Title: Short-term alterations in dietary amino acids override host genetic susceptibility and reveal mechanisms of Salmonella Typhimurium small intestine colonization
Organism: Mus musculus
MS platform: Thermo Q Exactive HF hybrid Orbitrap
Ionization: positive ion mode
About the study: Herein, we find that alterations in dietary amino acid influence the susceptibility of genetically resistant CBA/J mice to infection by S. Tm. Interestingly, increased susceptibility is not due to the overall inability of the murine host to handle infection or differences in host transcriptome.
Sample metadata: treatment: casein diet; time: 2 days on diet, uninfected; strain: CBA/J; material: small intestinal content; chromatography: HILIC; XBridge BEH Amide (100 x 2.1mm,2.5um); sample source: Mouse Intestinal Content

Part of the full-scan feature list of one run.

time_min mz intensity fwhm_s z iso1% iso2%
10.94 355.2086 1.0e6 6 - - -
10.94 414.7138 6.5e5 4 2 38 -
10.94 366.1869 4.0e5 18 - - -
10.94 162.0761 5.4e5 69 - - -
10.96 429.2818 7.3e5 6 1 19 -
10.96 437.2240 7.9e5 10 1 24 -
10.98 156.0768 5.7e5 6 - - -
10.98 166.1137 5.3e5 1 - - -
10.98 245.1608 1.3e6 5 2 24 -
10.98 489.3141 1.1e6 6 1 22 -
10.98 880.8914 5.1e5 6 - - -
10.99 237.1577 4.4e5 5 2 28 -
11.00 473.3080 6.7e5 6 1 22 -
11.00 880.3898 6.4e5 6 1 43 6
11.00 156.0768 5.5e5 13 - - -
11.01 694.7873 4.0e5 10 1 29 -
11.01 691.7688 9.4e5 5 2 65 -
11.01 331.2198 4.1e5 6 - - -
11.02 129.1385 8.9e5 13 - - -
11.02 166.1137 8.4e5 5 2 14 -
11.02 125.9862 7.7e5 7 - - -
11.04 118.0861 9.1e5 6 - - -
11.05 74.0964 2.9e6 3 - - -
11.05 125.9862 7.7e5 2 - - -
11.05 175.1190 5.3e5 9 - - -
11.05 450.2079 4.0e5 5 1 18 -
11.06 74.0964 3.0e6 1 - - -
11.07 118.0861 8.4e5 2 - - -
11.08 385.2191 8.2e5 6 1 18 -
11.08 346.2446 6.0e5 9 1 16 -
11.10 74.0964 2.9e6 3 - - -
11.12 152.1106 7.1e5 3 2 13 -
11.12 524.2562 2.2e6 8 1 21 4
11.12 728.7914 4.6e5 6 1 10 -
11.13 125.9862 9.6e5 4 - - -
11.14 310.1921 1.0e6 6 2 30 -
11.14 452.2236 7.6e5 10 - - -
11.14 470.2343 6.6e5 8 1 21 4
11.15 74.0964 2.8e6 1 - - -
11.16 74.0964 2.9e6 3 - - -
11.16 167.0128 4.8e5 14 - - -
11.17 175.1190 4.7e5 6 - - -
11.17 413.2134 2.4e6 9 1 18 -
11.17 125.9862 1.3e6 3 - - -
11.17 341.1930 1.1e6 6 - - -
11.18 74.0964 2.8e6 1 - - -
11.18 118.0861 9.0e5 7 - - -
11.18 404.2501 5.4e5 4 1 20 -
11.19 125.9862 2.3e6 1 - - -
11.19 74.0964 3.0e6 1 - - -
11.20 628.2669 1.9e6 7 1 26 6
11.21 74.0964 2.9e6 2 - - -
11.21 84.9601 2.1e6 2 - - -
11.22 74.0964 2.9e6 2 - - -
11.23 143.9968 1.2e6 2 - - -
11.24 118.0861 8.6e5 2 - - -
11.24 596.1705 6.9e5 4 2 41 -
11.25 214.9175 1.1e6 2 1 3 2
11.25 129.9812 5.3e5 8 - - -
11.26 143.9968 1.6e6 3 1 3 -
11.26 827.3453 1.3e6 5 2 73 -
11.27 255.9440 1.2e6 6 1 5 1
11.27 185.0234 5.8e5 8 - - -
11.28 74.0964 2.7e6 1 - - -
11.29 74.0964 2.8e6 3 - - -
11.29 243.6554 4.8e5 6 - - -
11.34 143.9969 1.0e6 4 - - -
11.34 118.0861 8.7e5 1 - - -
11.35 777.3191 4.0e5 6 - - -
11.35 146.1652 3.0e6 2 - - -
11.36 255.0862 5.1e5 9 2 23 -
11.36 332.2290 1.2e6 6 1 15 -
11.37 509.1653 1.5e6 8 1 19 5
11.39 74.0964 3.0e6 6 - - -
11.39 167.0128 2.2e6 2 - - -
11.39 118.0861 9.2e5 4 - - -
11.42 74.0964 2.9e6 9 - - -
11.43 777.8111 1.8e6 5 2 71 -
11.43 433.2662 7.2e5 6 2 45 -
11.44 426.2583 1.2e6 6 2 46 -
11.44 84.9601 1.5e6 9 - - -
11.44 868.8456 7.5e5 5 2 85 -
11.46 840.3350 2.0e6 5 2 74 -
11.47 712.3059 5.6e5 6 2 57 -
11.50 125.9862 2.3e6 1 - - -
11.50 146.1652 1.4e6 2 - - -
11.51 118.0861 8.5e5 1 - - -
11.53 125.9862 2.2e6 3 - - -
11.56 419.2610 7.6e5 6 1 18 3
11.56 125.9862 1.9e6 6 - - -
11.56 146.1652 1.2e6 3 - - -
11.56 947.8801 1.0e6 6 2 84 -
11.56 74.0964 2.8e6 4 - - -
11.56 741.8008 2.8e6 6 2 69 -
11.56 309.1654 7.5e5 25 1 13 -
11.56 677.1968 3.9e5 6 2 55 -
11.58 156.0768 4.0e5 16 - - -
11.59 162.0761 5.7e5 26 - - -
11.59 913.8657 4.0e5 6 1 10 -
11.60 600.2608 1.2e6 6 1 26 -
11.60 419.2506 6.9e5 6 - - -
11.60 920.8748 4.3e5 5 2 84 -
11.61 912.3616 2.5e6 6 2 83 -
11.61 118.0861 8.6e5 2 - - -
11.63 74.0963 2.6e6 2 - - -
11.63 585.2612 1.3e6 10 1 25 -
11.64 125.9862 1.5e6 2 - - -
11.66 146.1652 1.0e6 2 - - -
11.68 125.9862 1.3e6 4 - - -
11.69 688.2267 1.5e6 5 1 26 7
11.69 74.0964 2.8e6 3 - - -
11.70 146.1652 1.0e6 2 - - -
11.70 118.0861 8.8e5 5 - - -
11.70 74.0964 2.5e6 1 - - -
11.71 446.2244 5.4e5 9 - - -
11.74 74.0964 2.7e6 1 - - -
11.75 162.0761 5.2e5 1 - - -
11.76 74.0964 2.6e6 1 - - -
11.78 74.0964 2.6e6 3 - - -
11.79 74.0964 2.5e6 1 - - -
11.79 167.0129 4.3e5 1 - - -
11.81 125.9862 9.5e5 2 - - -
11.82 162.0761 5.2e5 9 - - -
11.82 74.0964 2.7e6 2 - - -
11.87 146.1652 8.6e5 5 - - -
11.88 74.0964 2.5e6 2 - - -
11.88 758.2232 4.7e5 6 2 62 -
11.88 575.2667 3.9e5 6 1 24 6
11.91 74.0964 2.6e6 2 - - -
11.91 118.0861 8.7e5 5 - - -
11.92 146.1652 7.7e5 2 - - -
11.93 74.0964 2.4e6 1 - - -
11.95 74.0964 2.6e6 2 - - -
11.96 146.1652 6.7e5 2 - - -
11.96 162.0761 5.1e5 2 - - -
11.96 74.0964 2.6e6 2 - - -
11.96 118.0861 8.6e5 1 - - -
11.96 125.9862 7.4e5 1 - - -
11.97 125.9862 7.5e5 4 - - -
11.98 74.0964 2.5e6 2 - - -
11.98 146.1652 6.5e5 3 - - -
11.98 162.0761 5.2e5 2 - - -
12.00 741.2907 1.1e6 5 2 66 -
12.02 74.0964 2.5e6 2 - - -
12.03 125.9862 7.2e5 2 - - -
12.03 162.0761 5.1e5 3 - - -
12.05 74.0964 2.3e6 1 - - -
12.06 118.0861 8.3e5 2 - - -
12.06 125.9862 6.9e5 1 - - -
12.07 118.0861 8.5e5 3 - - -
12.07 125.9862 6.8e5 3 - - -
12.08 74.0964 2.4e6 2 - - -
12.08 146.1652 5.6e5 2 - - -
12.08 162.0761 5.1e5 2 - - -
12.09 74.0963 2.5e6 1 - - -
12.10 74.0964 2.6e6 1 - - -
12.11 633.2709 4.6e5 20 1 25 6
12.12 74.0964 2.6e6 2 - - -
12.12 146.1652 6.4e5 4 - - -
12.13 162.0760 5.4e5 6 - - -
12.14 74.0964 2.6e6 1 - - -
12.15 839.2492 4.3e5 8 - - -
12.16 118.0861 9.2e5 4 - - -
12.17 118.0862 8.6e5 2 - - -
12.18 146.1651 5.8e5 2 - - -
12.18 74.0963 2.5e6 4 - - -
12.22 125.9862 6.2e5 2 - - -
12.23 118.0861 8.7e5 2 - - -
12.23 162.0761 5.2e5 3 - - -
12.24 74.0964 2.5e6 3 - - -
12.26 74.0964 2.4e6 1 - - -
12.26 125.9862 5.9e5 2 - - -
12.27 118.0861 8.7e5 2 - - -
12.27 74.0964 2.5e6 1 - - -
12.27 162.0761 5.2e5 2 - - -
12.29 162.0761 5.3e5 4 - - -
12.29 118.0861 9.0e5 4 - - -
12.30 74.0964 2.5e6 2 - - -
12.30 125.9862 5.6e5 4 - - -
12.33 74.0964 2.5e6 2 - - -
12.34 146.1652 4.9e5 28 - - -
12.35 118.0862 8.8e5 1 - - -
12.36 74.0964 2.6e6 4 - - -
12.36 118.0861 9.1e5 3 - - -
12.36 125.9862 5.4e5 3 - - -
12.40 918.3290 1.5e6 5 2 81 -
12.40 309.1654 7.5e5 8 - - -
12.41 74.0964 2.4e6 1 - - -
12.41 118.0861 8.9e5 4 - - -
12.42 74.0964 2.5e6 2 - - -
12.43 125.9862 5.2e5 4 - - -
12.48 118.0861 9.0e5 3 - - -
12.48 125.9862 5.2e5 4 - - -
12.49 162.0761 5.5e5 3 - - -
12.50 74.0964 2.5e6 1 - - -
12.51 74.0964 2.5e6 2 - - -
12.52 74.0964 2.4e6 1 - - -
12.52 162.0761 5.4e5 2 - - -
12.53 74.0964 2.4e6 1 - - -
12.55 125.9862 4.9e5 3 - - -
12.56 74.0964 2.5e6 1 - - -
12.59 74.0963 2.6e6 4 - - -
12.59 162.0760 5.6e5 4 - - -
12.60 118.0861 9.3e5 2 - - -
12.61 116.0704 4.0e5 3 - - -
12.61 342.1391 4.6e5 5 - - -
12.62 175.1189 4.3e5 21 1 7 -
12.62 156.0767 4.0e5 6 - - -
12.62 118.0861 9.7e5 4 - - -
12.65 74.0963 2.6e6 3 - - -
12.65 162.0760 5.5e5 1 - - -
12.67 74.0963 2.5e6 2 - - -
12.67 162.0760 5.5e5 1 - - -
12.69 118.0862 9.1e5 1 - - -
12.69 162.0760 5.4e5 1 - - -
12.69 125.9862 4.9e5 17 - - -
12.70 74.0963 2.5e6 2 - - -
12.71 74.0964 2.5e6 1 - - -
12.72 74.0963 2.5e6 2 - - -
12.74 74.0963 2.5e6 2 - - -
12.75 162.0760 5.4e5 3 - - -
12.76 74.0963 2.3e6 1 - - -
12.77 74.0963 2.4e6 3 - - -
12.80 162.0760 5.4e5 2 - - -
12.82 342.1392 4.9e5 6 1 14 3
12.82 74.0963 2.3e6 2 - - -
12.82 162.0760 5.4e5 3 - - -
12.82 116.0705 4.0e5 14 - - -
12.83 118.0861 9.0e5 3 - - -
12.86 162.0761 5.5e5 2 - - -
12.86 74.0964 2.4e6 4 - - -
12.87 125.9862 4.2e5 1 - - -
12.89 118.0862 9.0e5 2 - - -
12.90 118.0861 9.3e5 3 - - -
12.92 74.0964 2.3e6 1 - - -
12.92 162.0761 5.4e5 3 - - -
12.93 125.9862 4.3e5 3 - - -
12.93 74.0963 2.4e6 2 - - -
12.96 118.0861 9.4e5 2 - - -
12.96 74.0964 2.2e6 1 - - -
12.97 74.0963 2.3e6 3 - - -
12.97 118.0861 9.0e5 3 - - -
12.97 162.0760 5.5e5 7 - - -
13.00 74.0963 2.3e6 1 - - -
13.00 342.1392 5.2e5 7 1 12 -
13.04 74.0963 2.3e6 3 - - -
13.05 118.0861 8.8e5 2 - - -
13.08 74.0963 2.3e6 2 - - -
13.09 74.0963 2.3e6 2 - - -
13.09 118.0861 9.3e5 6 - - -
13.09 162.0760 5.5e5 4 - - -
13.11 74.0964 2.1e6 1 - - -
13.12 74.0963 2.3e6 2 - - -
13.13 74.0963 2.2e6 2 - - -
13.15 162.0760 5.7e5 8 - - -
13.17 74.0964 2.2e6 2 - - -
13.19 74.0964 2.1e6 1 - - -
13.19 118.0861 9.0e5 3 - - -
13.19 74.0963 2.2e6 1 - - -
13.20 74.0964 2.2e6 1 - - -
13.22 74.0963 2.3e6 3 - - -
13.27 74.0963 2.2e6 1 - - -
13.28 74.0964 2.1e6 1 - - -
13.29 74.0963 2.2e6 2 - - -
13.30 74.0963 2.2e6 1 - - -
13.32 162.0760 5.5e5 3 - - -
13.32 118.0861 9.5e5 9 - - -
13.33 116.0705 4.0e5 14 - - -
13.34 74.0963 2.3e6 2 - - -
13.37 162.0760 5.6e5 4 - - -
13.38 74.0964 2.1e6 1 - - -
13.39 74.0963 2.2e6 2 - - -
13.40 162.0760 5.8e5 2 - - -
13.41 74.0963 2.2e6 4 - - -
13.44 118.0861 9.4e5 1 - - -
13.45 162.0760 5.6e5 2 - - -
13.47 74.0963 1.9e6 1 - - -
13.49 118.0861 9.3e5 2 - - -
13.50 162.0760 6.0e5 5 - - -
13.53 74.0964 2.1e6 1 - - -
13.54 74.0963 2.2e6 1 - - -
13.55 74.0963 2.2e6 1 - - -
13.56 74.0963 2.2e6 1 - - -
13.57 162.0760 5.7e5 4 - - -
13.57 74.0963 2.2e6 1 - - -
13.59 74.0963 2.2e6 1 - - -
13.60 74.0963 2.1e6 1 - - -
13.60 118.0861 9.4e5 7 - - -
13.61 74.0963 2.2e6 1 - - -
13.64 118.0861 9.6e5 1 - - -
13.65 162.0760 5.7e5 2 - - -
13.67 118.0861 9.6e5 6 - - -
13.68 74.0964 2.2e6 1 - - -
13.68 162.0760 5.6e5 5 - - -
13.70 74.0964 2.2e6 1 - - -
13.71 74.0963 2.2e6 1 - - -
13.72 118.0862 9.6e5 1 - - -
13.75 74.0964 2.1e6 1 - - -
13.77 74.0963 2.2e6 2 - - -
13.79 74.0963 2.2e6 2 - - -
13.80 162.0760 5.8e5 3 - - -
13.81 74.0963 2.2e6 2 - - -
13.82 74.0963 2.1e6 1 - - -
13.86 74.0964 2.1e6 2 - - -
13.87 74.0963 2.2e6 1 - - -
13.88 74.0963 2.2e6 3 - - -
13.93 162.0760 5.7e5 4 - - -
13.93 74.0963 2.2e6 2 - - -
13.93 118.0861 9.8e5 8 - - -
13.97 162.0760 5.7e5 2 - - -
13.98 74.0963 2.1e6 2 - - -
13.99 162.0760 5.7e5 3 - - -
13.99 74.0963 2.2e6 1 - - -
14.02 74.0963 2.1e6 2 - - -
14.02 118.0861 9.4e5 5 - - -
14.03 74.0963 2.2e6 2 - - -
14.05 162.0760 5.8e5 9 - - -
14.06 74.0964 2.1e6 1 - - -
14.07 74.0963 2.2e6 2 - - -
14.08 118.0861 9.8e5 3 - - -
14.09 74.0964 2.1e6 1 - - -
14.11 118.0861 9.1e5 2 - - -
14.11 74.0963 2.1e6 2 - - -
14.17 74.0964 2.0e6 1 - - -
14.17 118.0862 9.3e5 1 - - -
14.19 74.0963 2.2e6 2 - - -
14.19 118.0861 9.9e5 7 - - -
14.19 162.0760 5.7e5 2 - - -
14.21 162.0760 5.6e5 1 - - -
14.22 74.0964 2.1e6 1 - - -
14.23 74.0963 2.2e6 2 - - -
14.25 162.0760 5.6e5 2 - - -
14.26 74.0964 2.1e6 1 - - -
14.27 74.0963 2.2e6 4 - - -
14.28 162.0761 5.7e5 2 - - -
14.31 162.0760 5.8e5 2 - - -
14.32 118.0861 9.5e5 2 - - -
14.33 74.0964 2.2e6 1 - - -
14.34 118.0861 9.5e5 3 - - -
14.37 74.0964 2.1e6 1 - - -
14.38 118.0861 9.4e5 3 - - -
14.39 74.0964 2.2e6 1 - - -
14.41 74.0964 2.2e6 1 - - -
14.42 74.0964 2.2e6 2 - - -
14.42 162.0761 5.7e5 7 - - -
14.45 118.0861 9.0e5 1 - - -
14.46 74.0964 2.2e6 1 - - -
14.47 118.0861 9.7e5 6 - - -
14.48 162.0760 5.6e5 3 - - -
14.49 118.0861 9.1e5 1 - - -
14.51 74.0963 2.2e6 3 - - -
14.53 74.0963 2.3e6 1 - - -
14.53 118.0861 9.5e5 2 - - -
14.54 162.0760 5.7e5 2 - - -
14.56 74.0963 2.3e6 2 - - -
14.57 74.0964 2.3e6 1 - - -
14.59 74.0964 2.2e6 1 - - -
14.60 118.0861 9.7e5 3 - - -
14.63 118.0861 9.8e5 3 - - -
14.64 74.0964 2.3e6 2 - - -
14.64 162.0761 5.8e5 3 - - -
14.64 74.0963 2.3e6 4 - - -
14.65 118.0861 9.2e5 1 - - -
14.66 74.0964 2.2e6 1 - - -
14.68 118.0861 9.4e5 3 - - -
14.69 74.0963 2.2e6 3 - - -
14.70 74.0963 2.3e6 3 - - -
14.70 118.0861 9.4e5 5 - - -
14.70 162.0760 5.7e5 1 - - -
14.72 74.0963 2.2e6 1 - - -
14.75 74.0964 2.2e6 1 - - -
14.76 74.0963 2.3e6 3 - - -
14.81 74.0963 2.3e6 2 - - -
14.81 118.0861 9.5e5 6 - - -
14.81 162.0760 5.7e5 1 - - -
14.84 74.0963 2.3e6 2 - - -
14.89 74.0964 2.2e6 1 - - -
14.89 118.0861 9.1e5 3 - - -
14.90 74.0963 2.2e6 2 - - -
14.91 162.0760 5.6e5 7 - - -
14.93 74.0964 2.2e6 3 - - -
14.97 74.0964 2.2e6 2 - - -
14.98 74.0964 2.2e6 1 - - -
14.99 118.0861 9.9e5 2 - - -
15.00 74.0964 2.3e6 4 - - -
15.05 118.0861 9.5e5 3 - - -
15.08 74.0963 2.3e6 2 - - -
15.09 74.0964 2.2e6 1 - - -
15.10 118.0861 9.4e5 2 - - -
15.11 74.0963 2.3e6 2 - - -
15.13 74.0964 2.2e6 1 - - -
15.15 74.0963 2.4e6 1 - - -
15.15 118.0861 9.6e5 2 - - -
15.15 162.0761 5.7e5 4 - - -
15.16 74.0964 2.2e6 1 - - -
15.18 74.0964 2.2e6 3 - - -
15.18 162.0761 5.7e5 3 - - -
15.19 74.0964 2.2e6 1 - - -
15.22 74.0964 2.3e6 4 - - -
15.25 74.0964 2.3e6 1 - - -
